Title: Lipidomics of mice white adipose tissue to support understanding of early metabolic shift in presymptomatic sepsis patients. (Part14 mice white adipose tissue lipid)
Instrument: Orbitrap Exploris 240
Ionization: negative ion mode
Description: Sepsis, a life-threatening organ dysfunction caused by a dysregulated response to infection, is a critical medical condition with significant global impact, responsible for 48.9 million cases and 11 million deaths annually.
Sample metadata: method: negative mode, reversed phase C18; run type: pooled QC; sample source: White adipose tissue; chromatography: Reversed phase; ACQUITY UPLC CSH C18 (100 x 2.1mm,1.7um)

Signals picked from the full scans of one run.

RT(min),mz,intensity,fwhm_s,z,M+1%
7.83,977.132,5.0e5,11,-,-
7.84,708.497,6.4e5,8,1,48
7.85,852.063,2.7e6,8,1,68
7.85,842.034,5.7e5,8,-,-
7.86,862.092,3.5e6,8,1,68
7.86,854.061,3.0e6,8,1,59
7.86,872.119,1.6e6,8,1,55
7.86,844.032,8.6e5,8,1,54
7.86,249.978,6.2e5,17,-,-
7.86,878.137,3.5e5,3,-,-
7.88,815.176,9.5e5,10,1,79
7.88,941.160,8.3e5,10,1,51
7.89,1020.017,7.3e5,8,1,62
7.91,1007.148,2.1e6,10,1,76
7.91,903.155,1.2e6,7,1,78
7.91,896.188,9.5e5,7,-,-
7.91,958.060,8.0e5,10,1,72
7.91,929.131,6.6e5,10,1,89
7.91,1018.019,5.6e5,7,1,87
7.91,899.189,4.9e5,8,1,62
7.92,803.105,2.8e6,12,1,77
7.92,922.076,2.2e6,7,1,88
7.92,1028.049,1.1e6,8,1,84
7.93,897.187,9.5e5,8,-,-
7.93,1011.128,9.3e5,8,1,45
7.93,931.132,8.3e5,9,-,-
7.93,956.150,4.2e5,7,1,63
7.94,932.103,2.3e6,8,1,83
7.94,1038.077,1.0e6,7,1,81
7.94,898.188,9.9e5,8,-,-
7.95,896.563,6.8e5,12,1,53
7.95,958.533,3.4e5,12,1,64
7.98,786.528,1.2e6,13,1,53
7.99,1050.152,3.2e6,8,1,88
7.99,1100.133,3.7e5,6,-,-
8.01,877.124,8.8e5,8,-,-
8.01,878.126,8.4e5,11,1,70
8.02,1146.094,5.0e5,5,-,-
8.02,764.546,4.1e5,5,-,-
8.02,1102.051,4.0e5,5,-,-
